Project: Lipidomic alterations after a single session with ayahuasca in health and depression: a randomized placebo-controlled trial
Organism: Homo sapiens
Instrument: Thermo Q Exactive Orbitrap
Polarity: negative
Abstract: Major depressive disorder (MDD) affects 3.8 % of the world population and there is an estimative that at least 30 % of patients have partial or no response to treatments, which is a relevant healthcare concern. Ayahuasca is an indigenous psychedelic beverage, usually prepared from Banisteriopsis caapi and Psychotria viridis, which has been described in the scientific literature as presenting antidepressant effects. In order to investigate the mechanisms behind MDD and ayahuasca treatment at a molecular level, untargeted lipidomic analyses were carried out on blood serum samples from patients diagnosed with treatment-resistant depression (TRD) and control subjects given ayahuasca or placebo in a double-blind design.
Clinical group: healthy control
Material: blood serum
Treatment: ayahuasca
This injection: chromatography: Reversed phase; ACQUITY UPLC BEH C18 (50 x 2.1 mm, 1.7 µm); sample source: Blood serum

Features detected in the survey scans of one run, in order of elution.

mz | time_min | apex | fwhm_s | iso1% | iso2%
140.9730 | 1.15 | 2.1e5 | 10 | - | -
251.1483 | 1.15 | 9.1e4 | 35 | - | -
284.9905 | 1.15 | 7.8e4 | 13 | - | -
212.0904 | 1.16 | 3.9e5 | 7 | - | -
376.8912 | 1.16 | 1.2e5 | 50 | - | -
141.0261 | 1.16 | 1.0e5 | 15 | - | -
327.1807 | 1.16 | 8.7e4 | 44 | - | -
271.2281 | 1.16 | 8.0e4 | 52 | - | -
146.9183 | 1.16 | 6.9e4 | 53 | - | -
170.0435 | 1.18 | 2.7e5 | 7 | - | -
467.3131 | 1.18 | 1.4e5 | 7 | - | -
487.3137 | 1.18 | 1.0e5 | 4 | - | -
300.9121 | 1.18 | 7.6e4 | 63 | - | -
345.2029 | 1.19 | 2.8e5 | 4 | - | -
144.0277 | 1.19 | 1.8e5 | 15 | - | -
196.0591 | 1.19 | 1.7e5 | 5 | - | -
390.2942 | 1.19 | 6.9e4 | 15 | - | -
219.1058 | 1.20 | 2.1e5 | 5 | - | -
375.8939 | 1.20 | 1.9e5 | 54 | - | -
326.1876 | 1.20 | 1.9e5 | 13 | - | -
307.9930 | 1.20 | 1.8e5 | 64 | - | -
186.0384 | 1.20 | 7.2e4 | 10 | - | -
141.0116 | 1.21 | 3.9e5 | 12 | - | -
125.9002 | 1.21 | 1.1e5 | 11 | - | -
168.0302 | 1.21 | 9.2e4 | 44 | - | -
175.9542 | 1.21 | 7.7e4 | 43 | - | -
230.0393 | 1.22 | 3.6e5 | 10 | - | -
227.0649 | 1.22 | 2.8e5 | 10 | - | -
316.9243 | 1.22 | 1.6e5 | 21 | - | -
203.0202 | 1.22 | 1.2e5 | 11 | - | -
104.0354 | 1.22 | 7.8e4 | 8 | - | -
534.8204 | 1.24 | 1.3e5 | 25 | - | -
127.0513 | 1.24 | 9.8e4 | 9 | - | -
410.1623 | 1.24 | 8.3e4 | 13 | - | -
197.1183 | 1.24 | 6.7e4 | 10 | - | -
146.9601 | 1.25 | 1.4e5 | 10 | - | -
128.0354 | 1.25 | 8.3e4 | 12 | - | -
161.9940 | 1.25 | 7.4e4 | 4 | - | -
141.0113 | 1.26 | 3.5e5 | 10 | - | -
189.0129 | 1.26 | 1.5e5 | 16 | - | -
352.9488 | 1.26 | 1.4e5 | 30 | - | -
141.0273 | 1.26 | 8.0e4 | 15 | - | -
416.8838 | 1.26 | 7.0e4 | 10 | - | -
352.9289 | 1.27 | 7.6e4 | 32 | - | -
355.9778 | 1.29 | 4.1e5 | 50 | - | -
435.8612 | 1.29 | 1.2e5 | 14 | - | -
436.8581 | 1.30 | 7.7e4 | 30 | - | -
474.9080 | 1.31 | 9.1e4 | 36 | - | -
278.0006 | 1.32 | 2.8e5 | 64 | - | -
188.8975 | 1.32 | 1.6e5 | 52 | - | -
172.9505 | 1.32 | 8.7e4 | 12 | - | -
142.9098 | 1.34 | 8.2e4 | 54 | - | -
631.3915 | 1.34 | 7.8e4 | 3 | - | -
364.9284 | 1.34 | 7.5e4 | 47 | - | -
219.0072 | 1.34 | 6.6e4 | 47 | - | -
146.9601 | 1.35 | 1.3e5 | 17 | - | -
223.0287 | 1.35 | 9.9e4 | 6 | - | -
259.1187 | 1.35 | 7.6e4 | 30 | - | -
141.0114 | 1.37 | 3.3e5 | 15 | - | -
467.3121 | 1.37 | 1.9e5 | 9 | - | -
141.0262 | 1.37 | 9.4e4 | 27 | - | -
408.8792 | 1.38 | 1.1e5 | 13 | - | -
136.9360 | 1.38 | 1.0e5 | 10 | - | -
320.9970 | 1.40 | 2.8e5 | 15 | - | -
279.9179 | 1.40 | 2.4e5 | 4 | - | -
402.9999 | 1.40 | 1.4e5 | 15 | - | -
374.9198 | 1.40 | 9.5e4 | 14 | - | -
512.8638 | 1.40 | 7.9e4 | 15 | - | -
270.9351 | 1.41 | 2.0e5 | 16 | - | -
430.8608 | 1.41 | 1.4e5 | 14 | - | -
118.0510 | 1.41 | 9.4e4 | 11 | - | -
494.9078 | 1.41 | 8.8e4 | 9 | - | -
284.9905 | 1.41 | 7.8e4 | 7 | - | -
396.9833 | 1.41 | 6.8e4 | 7 | - | -
144.0277 | 1.42 | 2.0e5 | 6 | - | -
142.9751 | 1.42 | 1.4e5 | 14 | - | -
162.9399 | 1.42 | 1.1e5 | 18 | - | -
203.0286 | 1.42 | 9.4e4 | 16 | - | -
172.9653 | 1.42 | 8.3e4 | 11 | - | -
238.9940 | 1.43 | 1.8e5 | 12 | - | -
352.9381 | 1.43 | 1.6e5 | 10 | - | -
330.9017 | 1.45 | 1.9e5 | 28 | 20 | -
412.9049 | 1.45 | 1.9e5 | 22 | - | -
654.8087 | 1.45 | 9.6e4 | 10 | - | -
434.8863 | 1.45 | 7.7e4 | 20 | - | -
389.1817 | 1.45 | 7.4e4 | 11 | - | -
689.1760 | 1.45 | 7.0e4 | 4 | - | -
125.9001 | 1.46 | 1.1e5 | 17 | - | -
433.9551 | 1.48 | 1.1e5 | 50 | - | -
397.2055 | 1.48 | 9.9e4 | 4 | - | -
172.9649 | 1.48 | 9.2e4 | 13 | - | -
139.0231 | 1.48 | 8.8e4 | 45 | - | -
144.0278 | 1.51 | 1.6e5 | 13 | - | -
549.2945 | 1.51 | 9.6e4 | 4 | - | -
141.0113 | 1.52 | 3.1e5 | 16 | - | -
490.8279 | 1.53 | 6.9e4 | 19 | - | -
146.9602 | 1.55 | 1.4e5 | 23 | - | -
469.1395 | 1.55 | 1.1e5 | 5 | - | -
225.1860 | 1.56 | 1.7e5 | 7 | - | -
172.1061 | 1.56 | 7.9e4 | 7 | - | -
330.9559 | 1.57 | 1.3e5 | 50 | - | -
172.9502 | 1.57 | 8.7e4 | 36 | - | -
233.1033 | 1.58 | 2.2e5 | 5 | - | -
365.8886 | 1.58 | 7.6e4 | 45 | - | -
293.1247 | 1.59 | 9.3e4 | 4 | - | -
334.8965 | 1.62 | 1.5e5 | 20 | - | -
129.0194 | 1.62 | 7.7e4 | 30 | - | -
275.9712 | 1.62 | 6.8e4 | 23 | - | -
172.9656 | 1.63 | 9.3e4 | 19 | - | -
235.9209 | 1.63 | 6.7e4 | 50 | - | -
165.0193 | 1.64 | 1.0e5 | 9 | - | -
311.9015 | 1.66 | 3.0e5 | 51 | - | -
125.9000 | 1.67 | 9.4e4 | 12 | - | -
214.9685 | 1.67 | 7.2e4 | 21 | - | -
315.9271 | 1.68 | 3.4e5 | 66 | - | -
436.8581 | 1.69 | 7.9e4 | 11 | - | -
442.8665 | 1.69 | 7.1e4 | 38 | - | -
336.8938 | 1.71 | 7.6e4 | 24 | - | -
457.2359 | 1.71 | 6.8e4 | 5 | - | -
251.1483 | 1.71 | 6.6e4 | 30 | - | -
130.9922 | 1.72 | 1.9e5 | 8 | - | -
373.8975 | 1.72 | 1.6e5 | 41 | - | -
125.0431 | 1.73 | 2.2e5 | 7 | - | -
144.0275 | 1.73 | 1.4e5 | 10 | - | -
412.8739 | 1.73 | 6.8e4 | 41 | - | -
346.8785 | 1.74 | 2.3e5 | 48 | - | -
366.8859 | 1.74 | 1.6e5 | 28 | - | -
236.9922 | 1.74 | 8.3e4 | 37 | - | -
364.8891 | 1.76 | 3.8e5 | 26 | - | -
289.9086 | 1.76 | 8.6e4 | 50 | - | -
452.8723 | 1.76 | 7.6e4 | 26 | - | -
403.1969 | 1.76 | 7.6e4 | 22 | - | -
350.8501 | 1.76 | 7.4e4 | 12 | - | -
475.8533 | 1.76 | 6.8e4 | 13 | - | -
141.0627 | 1.77 | 1.4e5 | 4 | - | -
136.0166 | 1.77 | 8.0e4 | 19 | - | -
241.1445 | 1.77 | 8.0e4 | 65 | - | -
381.0326 | 1.77 | 6.6e4 | 10 | - | -
312.8988 | 1.78 | 2.4e5 | 53 | - | -
332.8840 | 1.78 | 1.4e5 | 31 | - | -
190.8946 | 1.78 | 1.2e5 | 50 | - | -
406.9359 | 1.78 | 6.8e4 | 27 | - | -
469.8854 | 1.79 | 1.3e5 | 25 | - | -
348.8756 | 1.79 | 1.2e5 | 17 | - | -
385.9704 | 1.79 | 1.2e5 | 23 | - | -
237.9501 | 1.79 | 9.2e4 | 21 | - | -
433.2356 | 1.81 | 2.4e5 | 7 | 26 | -
290.9057 | 1.81 | 7.6e4 | 20 | - | -
371.8682 | 1.82 | 1.4e5 | 25 | - | -
295.9202 | 1.82 | 1.2e5 | 44 | - | -
293.8911 | 1.83 | 2.8e5 | 52 | - | -
294.8882 | 1.83 | 2.0e5 | 48 | - | -
372.8656 | 1.83 | 1.2e5 | 47 | - | -
125.9001 | 1.83 | 9.7e4 | 27 | - | -
512.8384 | 1.83 | 9.4e4 | 19 | - | -
543.2840 | 1.83 | 6.9e4 | 13 | - | -
270.8985 | 1.83 | 6.9e4 | 50 | - | -
236.9530 | 1.84 | 9.2e4 | 28 | - | -
375.1660 | 1.84 | 7.4e4 | 9 | - | -
494.8278 | 1.85 | 9.7e4 | 8 | - | -
146.9720 | 1.87 | 1.5e5 | 53 | - | -
146.9603 | 1.87 | 1.4e5 | 25 | - | -
230.0280 | 1.87 | 1.4e5 | 3 | - | -
146.9610 | 1.87 | 1.3e5 | 10 | - | -
295.1190 | 1.87 | 1.1e5 | 4 | - | -
285.2071 | 1.87 | 6.7e4 | 23 | - | -
397.9307 | 1.88 | 1.6e5 | 11 | - | -
254.9065 | 1.88 | 1.4e5 | 21 | - | -
243.1601 | 1.88 | 7.9e4 | 38 | - | -
474.9080 | 1.88 | 7.0e4 | 13 | - | -
256.9580 | 1.89 | 1.9e5 | 10 | - | -
141.0020 | 1.89 | 1.7e5 | 6 | - | -
141.0277 | 1.89 | 1.4e5 | 8 | - | -
537.3468 | 1.89 | 1.3e5 | 4 | - | -
240.9454 | 1.89 | 1.1e5 | 83 | - | -
327.0004 | 1.89 | 1.1e5 | 12 | - | -
638.8592 | 1.89 | 9.5e4 | 6 | - | -
172.1061 | 1.89 | 6.8e4 | 38 | - | -
336.9096 | 1.90 | 4.2e5 | 11 | - | -
463.0124 | 1.90 | 3.9e5 | 6 | 20 | -
282.9482 | 1.90 | 3.1e5 | 7 | - | -
444.9849 | 1.90 | 2.6e5 | 4 | - | -
496.8900 | 1.90 | 2.4e5 | 8 | - | -
129.9759 | 1.90 | 2.3e5 | 4 | - | -
194.9398 | 1.90 | 2.2e5 | 9 | - | -
410.9874 | 1.90 | 1.8e5 | 3 | - | -
574.9937 | 1.90 | 1.7e5 | 3 | - | -
364.9781 | 1.90 | 1.6e5 | 4 | - | -
194.9886 | 1.90 | 1.4e5 | 6 | - | -
282.9756 | 1.90 | 1.2e5 | 4 | - | -
344.9301 | 1.90 | 1.1e5 | 9 | - | -
116.0798 | 1.90 | 1.0e5 | 63 | - | -
248.0800 | 1.90 | 8.5e4 | 20 | - | -
322.9485 | 1.90 | 7.2e4 | 8 | - | -
485.0030 | 1.92 | 4.3e5 | 4 | - | -
537.0165 | 1.92 | 3.8e5 | 4 | - | -
500.9702 | 1.92 | 3.7e5 | 4 | - | -
604.9552 | 1.92 | 3.6e5 | 4 | - | -
280.9789 | 1.92 | 3.4e5 | 4 | - | -
127.9965 | 1.92 | 3.1e5 | 6 | - | -
582.9731 | 1.92 | 3.0e5 | 4 | - | -
545.0153 | 1.92 | 2.9e5 | 4 | - | -
582.9191 | 1.92 | 2.8e5 | 5 | - | -
364.9510 | 1.92 | 2.4e5 | 6 | - | -
567.0059 | 1.92 | 2.4e5 | 4 | - | -
509.0218 | 1.92 | 2.2e5 | 3 | - | -
337.2362 | 1.92 | 1.8e5 | 4 | - | -
198.9756 | 1.92 | 1.8e5 | 4 | - | -
578.8927 | 1.92 | 1.8e5 | 7 | - | -
664.9218 | 1.92 | 1.7e5 | 4 | - | -
283.0287 | 1.92 | 1.7e5 | 8 | - | -
526.9878 | 1.92 | 1.7e5 | 4 | - | -
686.9577 | 1.92 | 1.5e5 | 4 | - | -
619.0193 | 1.92 | 1.4e5 | 3 | - | -
560.9366 | 1.92 | 1.4e5 | 4 | - | -
183.0046 | 1.92 | 1.2e5 | 10 | - | -
176.9836 | 1.92 | 1.2e5 | 9 | - | -
297.0078 | 1.92 | 1.2e5 | 12 | - | -
171.0274 | 1.92 | 1.2e5 | 7 | - | -
331.0002 | 1.92 | 1.1e5 | 5 | - | -
660.8960 | 1.92 | 9.4e4 | 4 | - | -
131.0613 | 1.92 | 9.2e4 | 11 | - | -
701.0225 | 1.92 | 9.2e4 | 3 | - | -
518.8723 | 1.92 | 9.2e4 | 5 | - | -
176.9293 | 1.92 | 8.5e4 | 10 | - | -
225.1130 | 1.92 | 7.4e4 | 62 | - | -
374.9199 | 1.92 | 7.2e4 | 11 | - | -
404.9517 | 1.92 | 6.7e4 | 6 | - | -
197.0805 | 1.92 | 6.6e4 | 10 | - | -
181.0095 | 1.93 | 2.9e5 | 7 | - | -
255.9602 | 1.93 | 2.8e5 | 17 | 22 | -
440.8949 | 1.93 | 1.6e5 | 4 | - | -
390.0006 | 1.93 | 1.5e5 | 3 | - | -
398.9274 | 1.93 | 1.1e5 | 8 | - | -
492.9908 | 1.93 | 1.1e5 | 4 | - | -
155.0326 | 1.93 | 9.4e4 | 7 | - | -
249.1496 | 1.93 | 8.8e4 | 8 | - | -
277.9427 | 1.93 | 7.6e4 | 7 | - | -
287.0446 | 1.93 | 7.2e4 | 11 | - | -
118.9696 | 1.94 | 3.0e5 | 8 | - | -
396.8763 | 1.94 | 1.4e5 | 24 | - | -
600.8745 | 1.94 | 1.0e5 | 6 | - | -
276.9919 | 1.94 | 9.3e4 | 4 | - | -
300.0094 | 1.95 | 1.0e5 | 8 | - | -
168.0026 | 1.95 | 9.1e4 | 6 | - | -
382.9154 | 1.95 | 7.5e4 | 10 | - | -
616.8229 | 1.95 | 7.4e4 | 19 | - | -
144.0277 | 1.97 | 2.8e5 | 10 | - | -
556.8566 | 1.97 | 1.4e5 | 14 | - | -
337.9096 | 1.97 | 9.2e4 | 9 | - | -
474.9077 | 1.97 | 7.7e4 | 13 | - | -
230.0281 | 1.98 | 1.4e5 | 5 | - | -
121.9441 | 1.99 | 4.1e5 | 88 | - | -
197.9632 | 1.99 | 2.7e5 | 7 | - | -
261.1344 | 2.02 | 6.9e4 | 26 | - | -
172.9500 | 2.03 | 9.5e4 | 17 | - | -
378.0585 | 2.03 | 7.3e4 | 4 | - | -
534.8203 | 2.04 | 9.9e4 | 21 | - | -
247.1703 | 2.04 | 9.1e4 | 4 | - | -
215.1652 | 2.04 | 7.5e4 | 81 | - | -
392.9063 | 2.05 | 3.3e5 | 173 | - | -
146.9708 | 2.05 | 1.2e5 | 90 | - | -
310.9565 | 2.05 | 6.7e4 | 16 | - | -
277.2173 | 2.08 | 3.4e5 | 6 | 29 | -
213.1133 | 2.08 | 7.0e4 | 45 | - | -
801.4759 | 2.09 | 1.9e5 | 5 | 53 | -
259.1552 | 2.09 | 6.6e4 | 35 | - | -
136.9360 | 2.10 | 8.6e4 | 82 | - | -
456.8432 | 2.11 | 7.4e4 | 29 | - | -
283.1916 | 2.13 | 6.7e4 | 24 | - | -
172.9653 | 2.16 | 9.2e4 | 21 | - | -
309.2049 | 2.16 | 8.6e4 | 8 | - | -
356.9767 | 2.18 | 9.8e4 | 93 | - | -
290.1691 | 2.19 | 7.0e4 | 17 | - | -
229.1080 | 2.20 | 8.0e4 | 79 | - | -
327.2330 | 2.21 | 3.1e5 | 6 | 27 | -
125.8997 | 2.21 | 6.8e4 | 8 | - | -
141.0112 | 2.22 | 3.1e5 | 10 | - | -
433.9552 | 2.22 | 1.4e5 | 58 | 26 | -
409.2361 | 2.22 | 8.8e4 | 7 | - | -
345.1554 | 2.22 | 7.9e4 | 34 | - | -
470.8281 | 2.22 | 7.7e4 | 84 | - | -
294.9426 | 2.22 | 7.1e4 | 84 | - | -
452.8727 | 2.24 | 8.5e4 | 87 | - | -
392.8509 | 2.24 | 7.8e4 | 27 | - | -
330.9559 | 2.25 | 1.3e5 | 79 | - | -
218.9633 | 2.25 | 1.1e5 | 142 | - | -
248.0799 | 2.27 | 8.8e4 | 84 | - | -
330.9016 | 2.29 | 1.7e5 | 9 | - | -
172.9654 | 2.29 | 8.5e4 | 35 | - | -
402.9995 | 2.29 | 6.9e4 | 15 | - | -
141.0222 | 2.30 | 2.8e5 | 49 | - | -
144.0277 | 2.30 | 1.3e5 | 12 | - | -
430.8608 | 2.30 | 1.1e5 | 9 | - | -
162.9400 | 2.30 | 9.5e4 | 7 | - | -
142.9751 | 2.31 | 1.1e5 | 8 | - | -
408.8791 | 2.31 | 1.0e5 | 10 | - | -
352.9382 | 2.31 | 8.6e4 | 19 | - | -
140.9723 | 2.32 | 1.5e5 | 16 | - | -
270.9350 | 2.32 | 1.4e5 | 11 | - | -
146.9601 | 2.32 | 1.3e5 | 22 | - | -
172.9505 | 2.32 | 8.4e4 | 33 | - | -
125.8997 | 2.32 | 6.6e4 | 16 | - | -
117.0194 | 2.34 | 7.9e4 | 64 | - | -
279.9180 | 2.35 | 1.3e5 | 5 | - | -
435.8608 | 2.36 | 1.3e5 | 80 | - | -
113.0245 | 2.37 | 7.8e4 | 21 | - | -
141.0114 | 2.39 | 2.7e5 | 20 | - | -
271.2281 | 2.39 | 7.4e4 | 61 | - | -
229.1444 | 2.39 | 7.2e4 | 57 | - | -
245.1030 | 2.41 | 6.8e4 | 42 | - | -
141.0262 | 2.42 | 7.9e4 | 12 | - | -
195.0857 | 2.44 | 6.7e4 | 16 | - | -
231.0873 | 2.44 | 6.6e4 | 61 | - | -
572.8052 | 2.45 | 1.5e5 | 48 | - | -
141.0611 | 2.47 | 1.5e5 | 16 | - | -
387.2025 | 2.48 | 6.6e4 | 36 | - | -
217.1080 | 2.50 | 7.3e4 | 18 | - | -
352.9487 | 2.53 | 1.1e5 | 79 | - | -
172.9505 | 2.55 | 8.6e4 | 18 | - | -
125.9002 | 2.55 | 7.4e4 | 13 | - | -
343.1761 | 2.56 | 6.6e4 | 76 | - | -
286.9509 | 2.57 | 8.3e4 | 65 | - | -
141.0110 | 2.58 | 2.6e5 | 9 | - | -
332.8839 | 2.59 | 1.3e5 | 70 | - | -
334.9928 | 2.59 | 8.2e4 | 20 | - | -
234.9758 | 2.61 | 1.3e5 | 40 | - | -
293.9455 | 2.61 | 1.2e5 | 33 | - | -
355.0106 | 2.61 | 7.9e4 | 61 | - | -
430.8355 | 2.62 | 1.9e5 | 61 | - | -
165.0193 | 2.62 | 8.5e4 | 47 | - | -
550.7691 | 2.62 | 7.5e4 | 47 | - | -
141.0244 | 2.63 | 1.4e5 | 19 | - | -
508.8126 | 2.66 | 1.4e5 | 57 | - | -
234.9288 | 2.66 | 1.2e5 | 64 | - | -
274.9718 | 2.67 | 3.6e5 | 142 | - | -
293.8912 | 2.68 | 3.4e5 | 146 | 11 | -
290.8834 | 2.68 | 7.6e4 | 78 | - | -
225.1496 | 2.68 | 7.0e4 | 25 | - | -
350.8500 | 2.68 | 6.9e4 | 50 | - | -
141.0630 | 2.69 | 9.9e4 | 10 | - | -
157.0506 | 2.69 | 8.5e4 | 38 | - | -
243.1601 | 2.69 | 7.1e4 | 84 | - | -
125.9001 | 2.71 | 9.9e4 | 22 | - | -
376.9437 | 2.71 | 6.8e4 | 55 | - | -
294.8882 | 2.73 | 2.6e5 | 83 | - | -
357.9746 | 2.74 | 6.6e4 | 70 | - | -
205.1598 | 2.76 | 2.3e5 | 7 | - | -
235.9210 | 2.76 | 7.6e4 | 79 | - | -
305.1606 | 2.76 | 6.7e4 | 7 | - | -
146.9598 | 2.77 | 1.4e5 | 27 | - | -
516.8095 | 2.79 | 6.8e4 | 14 | - | -
141.0226 | 2.81 | 2.7e5 | 78 | - | -
141.0109 | 2.81 | 2.7e5 | 4 | - | -
172.9654 | 2.81 | 7.9e4 | 11 | - | -
512.8386 | 2.84 | 1.3e5 | 76 | - | -
172.9653 | 2.89 | 8.1e4 | 8 | - | -
141.0113 | 2.92 | 2.4e5 | 10 | - | -
274.8795 | 2.93 | 8.1e4 | 62 | - | -
452.2940 | 2.93 | 6.8e4 | 56 | - | -
375.2207 | 2.94 | 2.1e5 | 6 | - | -
654.8082 | 2.94 | 9.7e4 | 42 | - | -
122.0248 | 2.94 | 7.1e4 | 53 | - | -
361.2361 | 2.95 | 1.9e5 | 7 | 28 | -
448.8462 | 2.95 | 1.0e5 | 64 | - | -
259.1187 | 2.95 | 7.6e4 | 86 | - | -
312.8989 | 2.97 | 2.7e5 | 144 | - | -
300.9121 | 2.97 | 8.2e4 | 84 | - | -
172.9655 | 2.97 | 7.7e4 | 4 | - | -
141.0265 | 2.97 | 6.7e4 | 15 | - | -
371.8682 | 2.98 | 2.2e5 | 86 | - | -
436.8583 | 2.98 | 9.2e4 | 62 | - | -
141.0114 | 3.00 | 2.6e5 | 19 | - | -
494.8280 | 3.00 | 1.1e5 | 71 | - | -
311.9016 | 3.02 | 3.8e5 | 155 | - | -
140.9726 | 3.02 | 1.4e5 | 25 | - | -
173.0454 | 3.03 | 9.4e4 | 71 | - | -
146.9605 | 3.04 | 1.3e5 | 39 | - | -
141.0625 | 3.04 | 1.3e5 | 16 | - | -
172.9656 | 3.04 | 6.6e4 | 5 | - | -
147.0135 | 3.05 | 7.0e4 | 61 | - | -
129.0194 | 3.06 | 1.0e5 | 69 | - | -
372.8650 | 3.08 | 1.5e5 | 67 | - | -
125.9002 | 3.09 | 1.1e5 | 11 | - | -
424.8562 | 3.10 | 1.0e5 | 19 | - | -
315.9273 | 3.13 | 4.1e5 | 171 | - | -
193.0870 | 3.13 | 7.1e4 | 9 | - | -
337.1427 | 3.14 | 1.1e5 | 4 | - | -
358.9520 | 3.14 | 6.7e4 | 11 | - | -
347.1715 | 3.15 | 1.3e5 | 7 | - | -
217.0900 | 3.15 | 7.2e4 | 6 | - | -
241.1808 | 3.18 | 9.0e4 | 80 | - | -
290.9060 | 3.20 | 9.3e4 | 26 | - | -
163.0765 | 3.20 | 7.2e4 | 20 | - | -
141.0115 | 3.21 | 2.8e5 | 24 | - | -
358.9452 | 3.21 | 9.9e4 | 5 | - | -
334.9929 | 3.23 | 7.5e4 | 30 | - | -
331.1762 | 3.23 | 7.5e4 | 35 | - | -
141.0244 | 3.24 | 1.1e5 | 22 | - | -
146.9186 | 3.25 | 6.7e4 | 36 | - | -
